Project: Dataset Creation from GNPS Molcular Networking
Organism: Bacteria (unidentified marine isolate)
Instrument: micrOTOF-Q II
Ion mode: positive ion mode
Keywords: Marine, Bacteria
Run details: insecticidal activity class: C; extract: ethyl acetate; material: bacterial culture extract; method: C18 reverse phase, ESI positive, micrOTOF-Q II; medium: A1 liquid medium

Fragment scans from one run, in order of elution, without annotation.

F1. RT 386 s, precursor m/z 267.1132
91.052 = 719
95.027 = 546
96.041 = 302
107.074 = 467
108.064 = 381
109.083 = 639
113.037 = 280
113.095 = 280
114.053 = 999
117.055 = 532
118.058 = 273
120.045 = 467
124.070 = 323
125.068 = 295
126.048 = 367
130.069 = 841
157.088 = 295
169.068 = 251
176.072 = 288
188.057 = 288
249.114 = 554
251.122 = 402

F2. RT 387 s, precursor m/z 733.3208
281.058 = 69
299.070 = 62
322.085 = 131
323.085 = 34
341.064 = 32
348.101 = 39
365.099 = 33
463.128 = 34
489.177 = 61
504.169 = 42
505.182 = 57
506.181 = 999
507.183 = 728
508.184 = 164
524.193 = 223
525.199 = 147
548.216 = 213
549.211 = 74

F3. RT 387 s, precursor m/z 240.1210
103.051 = 248
104.054 = 104
115.053 = 999
116.063 = 86
117.055 = 56
120.071 = 100
127.052 = 323
128.050 = 420
130.061 = 177
131.058 = 57
132.047 = 59
140.043 = 66
142.069 = 86
145.062 = 177
146.064 = 69
153.057 = 89
154.065 = 844
155.064 = 490
159.116 = 57
168.068 = 83
169.073 = 235
181.074 = 297

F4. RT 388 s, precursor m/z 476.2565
91.055 = 584
96.032 = 232
97.063 = 214
103.052 = 397
105.064 = 250
111.105 = 250
114.046 = 232
118.067 = 464
120.074 = 544
124.112 = 317
130.061 = 852
249.121 = 999
250.030 = 232
251.068 = 227
290.144 = 905
291.140 = 357
297.113 = 219
309.055 = 361
430.181 = 219
458.194 = 223
460.178 = 245
474.212 = 446

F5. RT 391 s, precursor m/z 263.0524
95.053 = 971
102.048 = 370
103.050 = 786
104.046 = 685
107.047 = 690
108.060 = 331
109.069 = 544
110.076 = 387
115.057 = 314
117.055 = 618
119.061 = 393
120.040 = 331
121.014 = 382
125.080 = 404
128.048 = 488
129.058 = 999
132.048 = 573
146.059 = 382
182.080 = 303
218.022 = 354
261.073 = 298
263.055 = 847

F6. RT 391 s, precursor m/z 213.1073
95.060 = 303
97.070 = 77
103.052 = 99
104.044 = 67
109.081 = 78
113.040 = 117
113.920 = 86
115.054 = 999
116.052 = 200
128.047 = 145
130.060 = 80
132.038 = 52
140.045 = 381
141.056 = 86
154.082 = 77
155.054 = 56
167.052 = 67
168.074 = 93
170.058 = 62
185.069 = 55
193.080 = 71
213.105 = 84

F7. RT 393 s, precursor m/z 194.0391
96.071 = 63
102.040 = 342
103.052 = 361
104.057 = 195
107.076 = 59
113.043 = 94
114.042 = 182
115.055 = 196
121.068 = 138
122.072 = 68
128.052 = 120
129.052 = 209
130.062 = 999
131.072 = 154
133.092 = 61
135.089 = 89
140.059 = 77
141.053 = 62
146.059 = 84
159.071 = 78
164.035 = 195
194.038 = 75

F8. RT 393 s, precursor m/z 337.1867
94.062 = 12
106.997 = 29
110.073 = 14
115.051 = 12
121.086 = 10
122.069 = 41
123.081 = 18
130.065 = 66
131.067 = 19
136.061 = 11
158.060 = 27
259.182 = 11
264.160 = 12
272.084 = 10
307.174 = 191
308.179 = 29
318.122 = 17
319.158 = 14
320.173 = 12
321.135 = 11
335.157 = 29
337.188 = 999

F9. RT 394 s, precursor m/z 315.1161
104.043 = 113
106.996 = 95
108.053 = 90
109.074 = 66
118.067 = 52
122.089 = 63
123.081 = 342
125.069 = 87
128.051 = 84
130.060 = 82
132.041 = 74
144.066 = 61
146.055 = 65
155.053 = 77
257.129 = 61
270.127 = 309
271.127 = 70
281.116 = 65
297.114 = 165
298.116 = 999
299.123 = 237
313.146 = 113

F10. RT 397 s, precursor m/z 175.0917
91.050 = 37
102.043 = 209
103.053 = 487
104.055 = 97
120.079 = 36
128.047 = 88
129.057 = 40
130.064 = 999
131.064 = 64
133.054 = 31
158.058 = 141

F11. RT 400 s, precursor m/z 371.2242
105.067 = 421
112.072 = 247
130.059 = 906
253.995 = 291
266.139 = 279
267.109 = 340
306.059 = 226
311.091 = 263
313.102 = 218
316.131 = 259
325.051 = 267
336.124 = 336
339.180 = 295
340.138 = 218
341.121 = 841
351.194 = 582
352.143 = 275
353.136 = 364
354.121 = 397
355.129 = 283
355.238 = 417
369.157 = 999

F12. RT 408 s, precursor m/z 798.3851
120.078 = 69
261.125 = 999
262.126 = 300
521.239 = 312
522.241 = 236
523.249 = 47

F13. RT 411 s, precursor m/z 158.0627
91.054 = 117
101.040 = 238
102.042 = 69
102.135 = 48
102.867 = 36
103.054 = 749
128.087 = 99
129.049 = 111
130.065 = 999
131.061 = 54
156.080 = 105
158.059 = 135

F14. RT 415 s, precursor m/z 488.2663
92.052 = 29
94.064 = 52
95.056 = 32
120.081 = 125
122.066 = 46
261.130 = 180
262.132 = 42
276.110 = 38
285.119 = 41
311.135 = 29
314.185 = 75
323.119 = 30
340.147 = 49
357.227 = 42
360.084 = 31
383.117 = 32
423.204 = 51
453.181 = 34
468.156 = 32
472.161 = 30
486.190 = 96
488.262 = 999

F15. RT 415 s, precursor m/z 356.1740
91.050 = 244
106.061 = 206
107.066 = 221
110.064 = 272
112.053 = 999
116.045 = 282
118.066 = 619
120.076 = 747
130.064 = 881
132.081 = 279
134.062 = 740
143.074 = 206
144.085 = 641
190.083 = 206
294.122 = 184
332.109 = 194
336.115 = 242
337.127 = 262
338.139 = 234
339.101 = 496
340.112 = 189
354.160 = 554

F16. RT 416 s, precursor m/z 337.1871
108.065 = 9
110.073 = 14
122.068 = 75
123.077 = 73
124.081 = 10
130.065 = 17
165.078 = 9
283.147 = 7
292.092 = 24
307.175 = 243
308.178 = 53
318.126 = 9
319.158 = 10
320.100 = 25
321.100 = 10
335.172 = 24
337.187 = 999

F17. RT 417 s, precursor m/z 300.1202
130.064 = 186
140.049 = 42
167.061 = 42
283.107 = 999
284.111 = 150
300.124 = 282

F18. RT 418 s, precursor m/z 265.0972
97.012 = 7
103.049 = 19
104.050 = 13
107.047 = 19
108.069 = 11
115.053 = 29
116.055 = 13
117.059 = 58
118.049 = 13
119.056 = 8
120.054 = 8
122.075 = 15
129.055 = 8
130.066 = 72
133.051 = 8
142.064 = 22
143.072 = 104
154.065 = 18
159.065 = 10
168.115 = 9
263.113 = 76
265.098 = 999

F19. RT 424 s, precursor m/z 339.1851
102.035 = 25
107.072 = 8
110.073 = 51
117.039 = 23
118.064 = 16
122.072 = 92
123.078 = 147
124.079 = 29
130.067 = 21
137.088 = 14
265.115 = 13
283.127 = 9
292.102 = 19
307.172 = 79
308.176 = 15
309.172 = 27
320.092 = 13
321.165 = 10
322.127 = 12
323.106 = 12
337.185 = 234
339.183 = 999

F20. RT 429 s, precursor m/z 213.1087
113.037 = 33
115.053 = 999
116.056 = 116
140.050 = 193
141.060 = 32
195.095 = 46

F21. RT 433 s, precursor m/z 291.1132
103.057 = 33
130.064 = 999
131.070 = 99
158.060 = 281
159.063 = 121

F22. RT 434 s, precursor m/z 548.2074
120.073 = 304
130.067 = 266
146.065 = 264
261.122 = 505
262.128 = 183
268.110 = 201
269.116 = 172
285.111 = 261
286.068 = 253
287.068 = 246
288.102 = 617
289.120 = 199
291.244 = 228
312.124 = 302
315.042 = 228
322.139 = 244
388.146 = 203
530.240 = 999
531.247 = 418
532.235 = 190
533.203 = 297
546.205 = 304

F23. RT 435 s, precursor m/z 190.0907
91.046 = 416
92.045 = 166
95.048 = 298
97.024 = 202
101.036 = 166
102.041 = 315
103.048 = 600
104.043 = 272
105.035 = 237
115.053 = 999
116.077 = 75
117.058 = 574
118.063 = 337
120.050 = 105
127.061 = 166
128.054 = 88
129.052 = 329
130.066 = 780
131.060 = 237
142.069 = 175
143.073 = 267
144.119 = 153

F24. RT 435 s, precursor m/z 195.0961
93.042 = 178
94.057 = 211
95.042 = 119
97.024 = 178
103.050 = 197
105.068 = 332
106.070 = 197
107.053 = 140
108.060 = 130
114.031 = 173
115.052 = 999
116.083 = 130
117.045 = 159
119.059 = 132
121.075 = 440
123.059 = 135
127.070 = 130
132.048 = 146
136.106 = 211
151.112 = 124
157.080 = 151
170.054 = 140

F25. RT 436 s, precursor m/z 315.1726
104.048 = 59
117.061 = 167
118.064 = 67
121.055 = 63
123.087 = 47
130.068 = 207
132.043 = 135
144.071 = 100
146.068 = 107
160.078 = 50
257.127 = 845
258.133 = 281
265.097 = 70
270.124 = 118
272.103 = 89
283.105 = 662
284.110 = 195
285.122 = 62
297.157 = 999
298.123 = 665
299.132 = 67
313.131 = 178

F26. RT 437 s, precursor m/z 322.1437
91.046 = 67
103.050 = 62
105.042 = 30
130.064 = 999
131.066 = 92
132.072 = 31
133.926 = 78
149.063 = 37
158.060 = 329
159.076 = 80
261.123 = 95
280.094 = 31
281.096 = 33
294.117 = 35
302.104 = 41
305.130 = 34
320.146 = 63
322.145 = 362

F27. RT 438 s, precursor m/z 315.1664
118.059 = 33
130.066 = 83
132.064 = 33
257.128 = 410
258.131 = 75
270.125 = 61
272.094 = 30
283.108 = 999
284.111 = 206
285.119 = 38
297.155 = 496
298.150 = 193
313.149 = 71

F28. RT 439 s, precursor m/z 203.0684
91.055 = 102
95.054 = 107
96.041 = 98
103.051 = 329
104.045 = 154
105.067 = 202
106.064 = 105
107.048 = 405
109.084 = 111
114.033 = 167
115.050 = 269
116.047 = 999
118.064 = 176
119.055 = 211
120.042 = 120
123.086 = 245
130.063 = 169
132.080 = 93
136.064 = 96
142.051 = 167
143.061 = 434
149.134 = 98

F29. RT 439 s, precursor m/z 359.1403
107.056 = 90
110.065 = 88
130.064 = 735
131.057 = 78
148.113 = 64
158.055 = 199
159.067 = 86
266.102 = 68
283.091 = 154
287.213 = 92
309.103 = 122
313.112 = 105
332.141 = 70
333.047 = 221
339.158 = 216
340.144 = 161
341.144 = 130
342.146 = 138
343.115 = 86
354.075 = 80
357.172 = 271
359.144 = 999

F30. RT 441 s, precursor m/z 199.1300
91.048 = 149
92.049 = 111
97.030 = 46
103.052 = 999
104.048 = 404
106.070 = 61
107.053 = 143
108.063 = 84
109.067 = 60
111.046 = 73
115.048 = 355
117.058 = 166
118.063 = 424
119.062 = 75
121.076 = 152
122.073 = 52
128.058 = 86
129.067 = 47
130.066 = 225
131.083 = 52
157.080 = 185
167.078 = 46
